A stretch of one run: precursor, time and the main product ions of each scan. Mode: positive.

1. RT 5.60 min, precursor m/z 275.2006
strong (>30%): 55.0549 67.0548 79.0547 81.0704 91.0546 93.0702 105.0701 107.0859 119.0857 133.1012 147.1168 275.2001
medium (5-30%): 69.0704 83.0861 95.0859 109.1015 117.0700 121.1012 131.0854 135.1166 145.1013 149.0960 157.1011 159.1168 161.1321 173.1325 233.0810 257.1898

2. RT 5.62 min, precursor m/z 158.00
strong (>30%): 97.0080 106.9923 115.9643 117.9597 125.0027
medium (5-30%): 55.9351 74.9381 76.9335 78.9976 92.9486 102.0917 128.9509 133.9747 135.9700
weak (<5%): 57.0706 64.0395 94.9440 116.9618 135.9454 146.9615 158.0030

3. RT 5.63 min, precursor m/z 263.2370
strong (>30%): 67.0549 81.0704 95.0859 109.1015
medium (5-30%): 55.0550 57.0706 69.0705 71.0861 79.0548 83.0860 91.0547 93.0703 97.1016 105.0702 107.0859 119.0856 121.1014 123.1170 133.1012 135.1168 137.1326 147.1169 149.1324 161.1324 163.1481 175.1482 245.2262 263.2367

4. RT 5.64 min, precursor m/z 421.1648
strong (>30%): 321.1121 347.0914 377.1748 403.1540
medium (5-30%): 299.1277 303.1015 322.1152 348.0948 349.1074 378.1782 404.1572
weak (<5%): 64.9636 95.0859 225.1276 243.0650 275.1296 293.0443 319.0958 329.0804 333.1123 337.1062 361.1459 365.1025 375.1599

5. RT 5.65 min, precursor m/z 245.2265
strong (>30%): 67.0548 81.0704 93.0703 95.0859 107.0859 109.1016 119.0857 121.1015 133.1012 147.1170 161.1325 163.1480 175.1484 245.2263
medium (5-30%): 55.0549 57.0706 69.0705 79.0547 83.0860 91.0546 97.1017 105.0700 123.1171 135.1169 149.1325 189.1638 203.1794 212.8796

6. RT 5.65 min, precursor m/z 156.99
strong (>30%): 74.9381 106.9923 115.9643 125.0027
medium (5-30%): 78.9975 92.9485 97.0080 133.9747

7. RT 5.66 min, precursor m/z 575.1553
strong (>30%): 557.1440
medium (5-30%): 64.0530 361.0704 387.0500 405.0604 469.1303 497.1236 539.1326 558.1475
weak (<5%): 452.1241 479.1130 481.1291 498.1237 525.1171

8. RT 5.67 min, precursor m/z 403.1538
strong (>30%): 347.0913 403.1539
medium (5-30%): 348.0947
weak (<5%): 293.0446 305.0446 319.0961 329.0809 333.1136 337.1064 349.1072 361.1439 365.1023 375.1608

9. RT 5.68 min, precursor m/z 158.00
strong (>30%): 97.0080 106.9922 115.9643 117.9597 125.0026
medium (5-30%): 55.9351 74.9381 76.9335 78.9975 92.9485 102.0917 128.9508 133.9746 135.9700
weak (<5%): 94.9439 116.9619 130.0077 135.9454 146.9615 148.0182

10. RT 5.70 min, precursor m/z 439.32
strong (>30%): 81.0704 95.0859 107.0858 109.1015 121.1014 123.1170 133.1012 135.1169 137.1325 147.1168 161.1326 175.1482 189.1639
medium (5-30%): 69.0705 83.0861 93.0704 105.0703 119.0858 145.1012 149.1324 159.1168 163.1480 173.1324 177.1640 185.1323 187.1482 203.1795 217.1949

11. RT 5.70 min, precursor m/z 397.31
strong (>30%): 95.0859 121.1013 147.1168 161.1324
medium (5-30%): 69.0703 81.0704 93.0702 98.0968 105.0702 107.0859 109.1014 119.0858 123.1169 133.1011 135.1169 137.1325 148.1201 149.1324 159.1167 162.1358 163.1477 173.1327 175.1482 187.1480 189.1638 191.1792 203.1793 217.1955

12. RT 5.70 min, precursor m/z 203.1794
strong (>30%): 95.0860 109.1015 133.1013 147.1169 161.0961 203.1795
medium (5-30%): 67.0549 69.0706 81.0704 84.9602 91.0546 93.0703 105.0702 107.0859 119.0857 121.1013 123.1171 135.1167 161.1325 175.1120 175.1482
weak (<5%): 83.0860 96.0892 145.1013 148.1205 162.0998 162.9734 180.9845

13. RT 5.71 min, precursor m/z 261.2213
strong (>30%): 67.0548 79.0547 81.0704 93.0703 95.0859 107.0858 109.1014 119.0857 121.1013 133.1013 135.1168 145.1012 147.1167 149.1324 161.1323 163.1480 173.1324 243.2104 261.2210
medium (5-30%): 55.0549 57.0706 69.0705 91.0546 105.0701 131.0855 159.1166 187.1478 215.1793

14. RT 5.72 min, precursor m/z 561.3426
strong (>30%): 275.1275 317.1382
medium (5-30%): 233.0807 276.1311 318.1418 335.1493
weak (<5%): 69.0704 229.1197

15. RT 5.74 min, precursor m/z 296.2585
strong (>30%): 55.0185 55.0550 57.0706 67.0549 69.0705 79.0548 81.0704 83.0860 93.0704 95.0860 107.0859 109.1015 121.1014 135.1169 153.1274
medium (5-30%): 63.8934 63.8972 71.0861 83.0496 85.0655 97.0652 97.1016 105.0702 111.0807 119.0856 123.1172 125.0963 133.1014

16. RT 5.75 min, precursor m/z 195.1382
strong (>30%): 67.0549 79.0548 81.0340 81.0704 91.0547 93.0703 95.0859 107.0858 133.1013 135.1169
medium (5-30%): 55.0550 69.0705 83.0497 83.0859 95.0494 97.0652 105.0701 117.0701 121.0650 121.1012 131.0856 135.0806 149.1324 159.1167 166.9952 177.1273 185.0058 195.1380

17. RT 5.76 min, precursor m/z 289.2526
strong (>30%): 95.0860 139.1118 153.1274 271.2420 289.2524
medium (5-30%): 69.0705 81.0704 93.0703 97.0652 107.0858 109.1015 121.1015 123.1171 135.1170 137.1325 149.1326 151.1481 154.1308 161.1325 163.1482 175.1483 189.1636 201.1638 215.1795 272.2454
weak (<5%): 119.0859 133.1014 147.1169

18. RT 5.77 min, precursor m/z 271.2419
strong (>30%): 81.0704 95.0860 105.0703 109.1015 119.0858 137.1325 149.1325 161.1327 175.1483 189.1637 201.1638 215.1794 271.2419
medium (5-30%): 69.0705 93.0704 107.0860 111.1172 121.1015 123.1170 133.1013 135.1170 145.1012 147.1169 159.1168 163.1481 175.0063 187.1483 229.1951

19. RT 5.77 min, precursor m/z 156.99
strong (>30%): 74.9381 115.9644
medium (5-30%): 78.9976 92.9486 97.0080 106.9923 125.0027 133.9748
weak (<5%): 64.0146

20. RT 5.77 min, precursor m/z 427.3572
strong (>30%): 81.0705 95.0860 105.0703 107.0859 109.1016 119.0858 121.1014 133.1014 135.1169 137.1326 145.1014 147.1167 149.1325 159.1170 161.1326 175.1481 189.1638 191.1795 201.1637
medium (5-30%): 69.0706 83.0861 93.0703 123.1170 131.0859 163.1481 173.1325 187.1482 203.1792

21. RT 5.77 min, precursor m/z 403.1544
strong (>30%): 347.0913
medium (5-30%): 293.0445 319.0958 348.0945 365.1019 403.1538
weak (<5%): 171.0440 305.0444 329.0804 333.1128 337.1072 349.1076 361.1439

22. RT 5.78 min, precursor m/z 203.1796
strong (>30%): 95.0860 105.0703 107.0859 109.1015 119.0858 133.1013 147.1169 203.1796
medium (5-30%): 67.0549 69.0706 81.0704 83.0861 84.9602 91.0548 93.0703 121.1014 123.1170 135.1173 148.1201 161.1325 175.1482
weak (<5%): 55.0549 57.0706 79.0546 120.0893 145.1012 162.9734 180.9840

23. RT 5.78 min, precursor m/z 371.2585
strong (>30%): 135.0806 203.1796
medium (5-30%): 64.0871 81.0704 95.0860 107.0859 109.1016 119.0859 121.1014 133.1014 135.1167 136.0840 137.0962 145.1013 147.1169 161.1328 175.1482 201.1640 229.1589 241.1954 325.2526
weak (<5%): 105.0702 123.0806 171.1170 187.1483 255.1744 268.2633 287.1273

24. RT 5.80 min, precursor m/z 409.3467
strong (>30%): 81.0704 95.0859 107.0859 109.1015 121.1013 133.1013 135.1169 147.1169 149.1325 163.1481 175.1482 177.1638 189.1638 203.1794 205.1588
medium (5-30%): 69.0705 93.0703 105.0702 119.0858 123.1171 145.1012 159.1167 161.1326 163.1119 173.1324 187.1481 191.1796 201.1639

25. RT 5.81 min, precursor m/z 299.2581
strong (>30%): 55.0549 57.0706 67.0547 69.0705 81.0704 83.0861 95.0860 97.1016 109.1015 121.1014
medium (5-30%): 71.0861 79.0547 91.0546 93.0703 97.0653 105.0699 107.0858 111.0807 111.1170 119.0858 123.1171 133.1012 135.1171 147.1172 149.1328 161.1326 163.1483 175.1483

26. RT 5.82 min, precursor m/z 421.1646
strong (>30%): 321.1123 347.0915 377.1749 403.1541
medium (5-30%): 299.1278 303.1019 319.0965 322.1155 348.0946 378.1778 404.1567
weak (<5%): 81.0705 243.0650 275.1298 293.0447 329.0814 333.1116 337.1078 349.1077 361.1444 365.1021 375.1611 421.1635

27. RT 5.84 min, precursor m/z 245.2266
strong (>30%): 67.0548 69.0705 81.0704 91.0547 93.0703 95.0860 105.0702 107.0859 109.1015 119.0858 121.1014 133.0650 133.1013 135.1172 147.1169 149.1324 161.1326 163.1482 175.1483 245.2271
medium (5-30%): 57.0706 62.0607 79.0546 83.0862 123.1171 147.0808 189.1635 203.1796

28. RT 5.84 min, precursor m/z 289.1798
strong (>30%): 69.0705 151.0390
medium (5-30%): 55.0550 67.0549 81.0704 83.0861 95.0858 107.0494 109.1017 123.1170 133.0289 133.0650 145.0648 147.0804 159.0441 159.0807 161.0598 173.0598 173.0962 175.0750 177.0548 183.0804 187.0750 191.0703 197.0959 201.0912 271.1692 289.1795

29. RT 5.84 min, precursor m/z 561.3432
strong (>30%): 275.1277 317.1383
medium (5-30%): 69.0705 233.0807 276.1310 318.1415 335.1495
weak (<5%): 297.1830

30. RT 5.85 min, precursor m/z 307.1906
strong (>30%): 69.0706 81.0704 151.0392
medium (5-30%): 55.0550 67.0548 83.0861 95.0861 107.0858 109.1018 123.1172 133.0648 145.0650 147.0806 159.0441 161.0601 173.0598 177.0554 183.0809 191.0702 197.0964 201.0916 253.1587 270.2296 271.1701 289.1811
weak (<5%): 149.1336 165.0554 173.0967

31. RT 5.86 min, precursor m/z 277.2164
strong (>30%): 79.0548 81.0704 93.0704 107.0859 121.1014 135.1170 235.1693
medium (5-30%): 55.0550 57.0706 64.0521 67.0549 69.0706 71.0862 83.0861 91.0547 95.0860 105.0703 109.1016 119.0858 131.0856 133.1014 147.1170 149.1326 161.1325 163.1482 171.1167 179.1069 277.2168

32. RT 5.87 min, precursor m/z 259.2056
strong (>30%): 105.0703 117.0702 129.0701 131.0858 143.0857 147.1170 161.1327 173.1327 185.1327 189.1276 199.1485
medium (5-30%): 55.0550 57.0707 63.9788 69.0705 71.0862 81.0705 83.0861 91.0547 119.0859 133.1014 145.1014 157.1014 159.1171 171.1169 187.1483 241.1953 259.2058

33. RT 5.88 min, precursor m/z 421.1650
strong (>30%): 321.1122 347.0915 377.1749 403.1541
medium (5-30%): 64.0573 95.0860 299.1276 303.1027 322.1136 348.0951 365.1009 378.1783 404.1571
weak (<5%): 81.0704 109.1018 119.0857 121.1012 133.1012 183.1168 187.1478 275.1272 293.0439 319.0956 329.0804 337.1070 349.1053 361.1051

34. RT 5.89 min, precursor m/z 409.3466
strong (>30%): 81.0704 95.0860 107.0859 109.1015 121.1014 133.1013 135.1169 149.1325 175.1481 177.1638 203.1797 205.1588
medium (5-30%): 69.0704 93.0703 105.0702 119.0857 123.1170 137.1325 145.1011 147.1170 159.1168 161.1324 163.1118 163.1482 173.1328 187.1481 189.1637 201.1636

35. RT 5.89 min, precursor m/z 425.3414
strong (>30%): 81.0704 85.0653 95.0860 107.0859 109.1015 119.0858 121.1014 123.1171 133.1013 135.1168 145.1012 147.1169 149.1325 159.1168 161.1326 173.1326 175.1481 187.1481 189.1639 201.1637 215.1796 407.3315
medium (5-30%): 67.0548 69.0705 93.0703 105.0702 163.1481 203.1793

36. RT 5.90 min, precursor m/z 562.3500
strong (>30%): 275.1277 317.1383
medium (5-30%): 233.0811 276.1311 318.1417 335.1490
weak (<5%): 69.0705 319.1434 336.1518

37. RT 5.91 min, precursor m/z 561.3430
strong (>30%): 275.1278 317.1385
medium (5-30%): 64.0837 233.0810 276.1313 318.1422 335.1490
weak (<5%): 69.0706

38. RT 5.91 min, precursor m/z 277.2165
strong (>30%): 79.0549 81.0705 93.0704 95.0860 107.0860 121.1014 135.1170
medium (5-30%): 55.0550 57.0706 64.0148 67.0549 69.0706 71.0862 83.0861 91.0548 105.0703 109.1015 119.0858 131.0856 133.1014 147.1168 149.1325 161.1327 163.1485 171.1168 175.1479 235.1693 277.2162

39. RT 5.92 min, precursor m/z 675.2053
strong (>30%): 675.2046
medium (5-30%): 64.0069 505.1120
weak (<5%): 64.0105 69.0341 123.1164 211.2489 506.1168 615.1931

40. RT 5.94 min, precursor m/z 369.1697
strong (>30%): 285.1120 313.1070 341.1746 369.1694
medium (5-30%): 257.1171 267.1019 286.1159 287.1274 299.1280 323.1642 327.1584 342.1783
weak (<5%): 83.0497 189.1266 217.1225 239.1067 267.1376 271.0965 303.1226 309.1126 311.0556 313.1775 314.1104 315.1233

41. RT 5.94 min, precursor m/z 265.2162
strong (>30%): 73.0290
medium (5-30%): 55.0186 81.0704 95.0860 97.1017 107.0858 109.1014 121.1014 123.1170 129.0911 135.1169 191.1794 265.2163
weak (<5%): 55.0549 67.0548 69.0705 83.0860 93.0702 111.0808 137.1324 149.1325 163.1482 192.1830 247.2055

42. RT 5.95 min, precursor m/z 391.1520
strong (>30%): 391.1518
medium (5-30%): 149.0235
weak (<5%): 57.0706 71.0862 150.0273 174.9903 181.0524 185.0110 189.0054 195.0319 199.0279 275.1276 376.1272

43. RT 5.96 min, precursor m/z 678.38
strong (>30%): 515.3194 516.3229 678.3754
medium (5-30%): 347.0955
weak (<5%): 185.0414 517.3276

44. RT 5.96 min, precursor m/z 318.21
strong (>30%): 233.0810 275.1277 276.1316
medium (5-30%): 95.0860 219.0652 234.0842 318.2110
weak (<5%): 55.0549 60.0450 105.0704 109.0652 109.1015 113.9635 116.9722 121.1010 123.1171 135.1166 159.1178 177.2134 181.1098 185.1186 195.0291 214.0245 218.0215 237.0769 243.1404

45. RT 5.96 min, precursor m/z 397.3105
strong (>30%): 95.0860 109.1015 121.1015 133.1013 135.1171 147.1170 161.1326
medium (5-30%): 69.0705 81.0705 83.0861 93.0704 98.0968 105.0701 107.0860 119.0858 123.1170 137.1326 149.1326 159.1174 163.1481 173.1324 175.1483 187.1484 189.1648 191.1795 203.1794 217.1954 324.3267

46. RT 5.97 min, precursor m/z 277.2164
strong (>30%): 55.0549 67.0549 69.0705 79.0547 81.0340 81.0704 93.0703 95.0496 95.0859 105.0702 107.0859 133.1014 135.1168 277.2159
medium (5-30%): 57.0706 71.0861 83.0497 83.0860 91.0547 109.0650 109.1014 119.0856 121.1015 147.1168 149.1325 151.1116 161.1323 165.1272

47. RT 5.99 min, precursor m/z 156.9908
strong (>30%): 74.9381 115.9644
medium (5-30%): 92.9486 97.0080 106.9923 125.0027 133.9748
weak (<5%): 78.9975

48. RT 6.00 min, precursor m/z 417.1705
strong (>30%): 361.1070
medium (5-30%): 69.0705 321.1120 329.0809 362.1104
weak (<5%): 55.0550 63.9981 83.0497 261.0907 279.0647 293.0447 315.1008 331.0958 333.1116 343.0967 347.1274 369.1120 373.1448 389.1751

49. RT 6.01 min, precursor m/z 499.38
strong (>30%): 236.1493
medium (5-30%): 58.0659 60.0815 144.1020 237.1526
weak (<5%): 59.0736 67.0549 81.0704 95.0859 184.0735 480.3687 481.3720 499.3826

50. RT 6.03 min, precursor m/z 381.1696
strong (>30%): 307.1326 319.0965 334.1197 335.1265 350.1514 351.1212 366.1463
medium (5-30%): 131.0001 243.0657 291.1019 320.1029 323.1271 336.0978 336.1333 350.1136 351.1555 352.1253 365.1377 367.1487 381.1699
weak (<5%): 105.0338 303.1014 304.1076 305.1175 308.1375 319.1322 333.1129 335.0913

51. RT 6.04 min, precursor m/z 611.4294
strong (>30%): 317.2095 335.2074 351.1861
medium (5-30%): 318.2108 333.1740 336.2091 353.2169
weak (<5%): 74.8973 74.9023 140.8559 224.7630 230.1512 352.1882 369.1933

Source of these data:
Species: Euphorbiaceae
Mass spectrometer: Q-Exactive Plus
Preparation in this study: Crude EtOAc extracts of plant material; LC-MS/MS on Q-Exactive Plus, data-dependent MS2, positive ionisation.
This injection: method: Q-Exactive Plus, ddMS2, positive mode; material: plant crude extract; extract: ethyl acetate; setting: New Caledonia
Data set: New Caledonian Euphorbiaceae part2
